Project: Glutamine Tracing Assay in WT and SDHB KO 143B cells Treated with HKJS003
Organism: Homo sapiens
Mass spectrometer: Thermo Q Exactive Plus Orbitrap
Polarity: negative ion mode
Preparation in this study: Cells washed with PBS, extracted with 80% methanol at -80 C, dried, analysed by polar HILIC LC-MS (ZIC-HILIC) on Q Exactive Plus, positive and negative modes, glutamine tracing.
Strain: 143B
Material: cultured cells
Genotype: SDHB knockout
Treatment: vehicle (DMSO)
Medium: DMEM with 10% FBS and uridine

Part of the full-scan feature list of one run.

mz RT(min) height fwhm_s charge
160.051 1.96 2.5e5 20 -
309.280 1.96 2.4e5 7 1
133.040 1.96 2.3e5 20 -
152.046 1.96 2.3e5 9 -
216.089 1.96 2.3e5 19 -
766.540 1.96 2.3e5 7 1
184.062 1.96 2.2e5 7 -
150.030 1.96 2.0e5 26 -
158.046 1.96 2.0e5 19 -
165.077 1.96 1.9e5 19 -
164.046 1.96 1.9e5 20 -
191.057 1.96 1.7e5 7 -
174.067 1.96 1.5e5 17 -
191.093 1.96 1.4e5 24 -
200.057 1.96 1.4e5 6 -
166.061 1.96 1.4e5 22 -
158.072 1.96 1.3e5 7 -
147.030 1.96 1.3e5 16 -
750.545 1.96 1.2e5 17 -
179.057 1.96 1.2e5 7 -
204.089 1.96 1.2e5 20 -
156.056 1.96 1.2e5 20 -
716.525 1.96 1.1e5 23 -
295.265 1.96 1.1e5 10 -
237.089 1.96 1.1e5 19 -
213.078 1.96 1.0e5 6 -
230.105 1.96 1.0e5 17 -
241.084 1.96 9.9e4 6 -
135.019 1.96 9.8e4 7 -
227.105 1.96 9.8e4 4 -
205.073 1.96 9.8e4 6 -
176.082 1.96 9.6e4 19 -
307.159 1.96 9.4e4 7 -
158.035 1.96 8.7e4 20 -
226.073 1.96 8.0e4 10 -
176.057 1.96 7.3e4 7 -
351.221 1.96 7.0e4 12 -
386.237 1.96 6.9e4 10 -
410.237 1.96 6.0e4 10 -
354.248 1.96 5.9e4 10 -
278.116 1.96 5.5e4 10 -
418.280 1.96 7.3e4 7 1
337.312 1.96 7.0e4 9 -
283.281 1.96 6.8e4 13 -
356.263 1.96 6.8e4 7 -
275.169 1.96 6.2e4 7 -
283.277 1.96 6.1e4 10 -
297.280 1.96 5.3e4 10 -
162.066 1.98 4.3e5 20 -
175.062 1.98 4.2e5 20 -
93.008 1.98 4.1e5 17 -
146.071 1.98 3.6e5 20 -
76.003 1.98 3.6e5 7 -
722.515 1.98 3.6e5 13 1
177.077 1.98 3.5e5 19 -
111.055 1.98 3.1e5 7 -
172.062 1.98 3.0e5 19 -
173.046 1.98 2.8e5 19 -
134.071 1.98 2.8e5 7 -
202.073 1.98 2.8e5 19 -
117.020 1.98 2.7e5 7 -
213.089 1.98 2.7e5 17 -
161.046 1.98 2.7e5 7 -
108.056 1.98 2.7e5 9 -
146.035 1.98 2.7e5 19 -
283.111 1.98 2.5e5 7 1
116.024 1.98 2.3e5 20 -
210.078 1.98 2.2e5 19 -
123.019 1.98 2.2e5 20 -
119.024 1.98 2.2e5 22 -
742.541 1.98 2.2e5 19 1
138.030 1.98 2.1e5 7 -
135.030 1.98 2.1e5 19 -
160.062 1.98 2.0e5 7 -
120.019 1.98 2.0e5 7 -
212.094 1.98 2.0e5 7 -
214.073 1.98 1.9e5 17 -
183.067 1.98 1.9e5 19 -
190.073 1.98 1.9e5 22 -
115.014 1.98 1.7e5 7 -
161.082 1.98 1.7e5 23 -
162.078 1.98 1.7e5 7 -
200.094 1.98 1.7e5 19 -
201.078 1.98 1.6e5 19 -
164.082 1.98 1.6e5 19 -
140.046 1.98 1.6e5 12 -
135.067 1.98 1.6e5 16 -
178.061 1.98 1.5e5 10 -
159.030 1.98 1.5e5 17 -
174.078 1.98 1.4e5 17 -
211.073 1.98 1.4e5 6 -
196.062 1.98 1.4e5 20 -
151.050 1.98 1.4e5 17 -
328.232 1.98 1.4e5 9 1
188.057 1.98 1.3e5 16 -
104.024 1.98 1.3e5 7 -
169.051 1.98 1.3e5 7 -
203.093 1.98 1.2e5 20 -
309.154 1.98 1.1e5 10 -
176.046 1.98 1.1e5 9 -
